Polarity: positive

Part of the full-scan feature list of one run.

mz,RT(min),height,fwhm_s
1108.472,0.79,4.8e1,2
1126.440,0.80,5.6e1,3
1018.522,0.80,5.2e1,2
534.711,0.80,5.6e1,2
176.893,0.83,3.2e1,3
120.065,0.85,4.5e1,2
598.145,0.85,1.6e1,4
127.041,0.88,4.6e1,5
502.824,0.88,1.3e1,3
353.081,0.90,1.7e1,3
509.025,0.90,8.1e0,2
161.095,0.93,5.0e1,2
867.789,0.93,3.3e1,4
1027.357,0.94,5.0e1,2
1227.359,0.94,3.3e1,3
697.217,0.94,3.0e1,2
1189.423,0.95,5.9e1,2
324.061,0.95,5.5e1,4
109.028,0.95,4.6e1,3
448.169,0.95,4.4e1,4
414.043,0.95,4.4e1,4
259.084,0.95,3.6e1,2
255.095,0.95,2.0e1,5
712.689,0.96,5.4e1,3
272.171,0.96,2.5e1,2
354.607,0.96,1.9e1,4
837.140,0.96,5.8e1,5
265.015,0.96,4.5e1,5
146.093,0.96,3.7e1,3
673.176,0.97,1.9e1,6
859.111,0.98,5.2e1,3
233.988,0.98,1.3e1,4
275.990,0.99,5.3e1,6
499.116,1.00,2.3e1,5
175.117,1.01,1.0e1,5
306.003,1.01,2.1e1,4
147.075,1.02,1.5e1,11
175.117,1.04,1.0e1,5
303.021,1.05,9.3e0,5
258.107,1.05,7.7e0,4
393.985,1.07,2.0e1,7
286.921,1.07,1.1e1,4
157.019,1.07,3.6e1,5
265.019,1.07,2.2e1,3
148.064,1.09,4.6e1,4
185.009,1.09,3.1e1,6
157.012,1.09,2.7e1,4
127.041,1.10,1.5e1,3
305.025,1.10,7.1e0,7
396.036,1.11,2.1e1,4
333.972,1.11,1.5e1,5
177.952,1.11,1.1e1,7
543.131,1.12,4.9e1,3
333.960,1.12,1.7e1,4
349.983,1.12,1.3e1,5
111.029,1.12,8.4e0,4
286.925,1.13,1.3e1,6
348.073,1.14,3.6e1,6
128.952,1.14,1.9e1,5
215.978,1.14,7.1e0,4
361.997,1.15,2.2e1,8
158.966,1.15,2.1e1,3
147.079,1.17,2.6e1,4
123.059,1.17,7.1e0,4
193.934,1.18,9.1e0,4
396.031,1.19,1.4e1,3
143.963,1.22,1.1e1,5
259.965,1.23,1.4e1,6
129.016,1.23,9.1e0,3
264.018,1.23,7.1e0,3
130.049,1.25,2.3e1,3
152.058,1.26,4.4e1,3
127.040,1.26,1.7e1,16
111.030,1.26,8.2e0,3
147.081,1.28,9.1e0,5
145.935,1.29,8.1e0,5
273.974,1.29,2.1e1,3
182.962,1.29,8.5e0,5
130.089,1.30,4.1e1,3
112.051,1.30,3.4e1,2
364.068,1.31,5.6e1,4
112.961,1.31,1.0e1,2
161.091,1.32,5.6e1,3
115.041,1.32,2.0e1,5
124.043,1.33,2.4e1,2
130.050,1.34,1.7e1,5
152.054,1.34,1.6e1,2
102.093,1.34,8.1e0,9
158.963,1.34,4.1e1,5
247.044,1.34,2.3e1,4
227.015,1.36,2.4e1,3
125.027,1.38,2.2e1,4
141.962,1.40,4.9e1,10
290.130,1.40,1.6e1,3
128.950,1.41,2.5e1,12
157.012,1.41,2.0e1,4
102.055,1.41,1.2e1,3
191.016,1.41,9.5e0,4
104.053,1.42,3.4e1,4
277.034,1.42,3.1e1,7
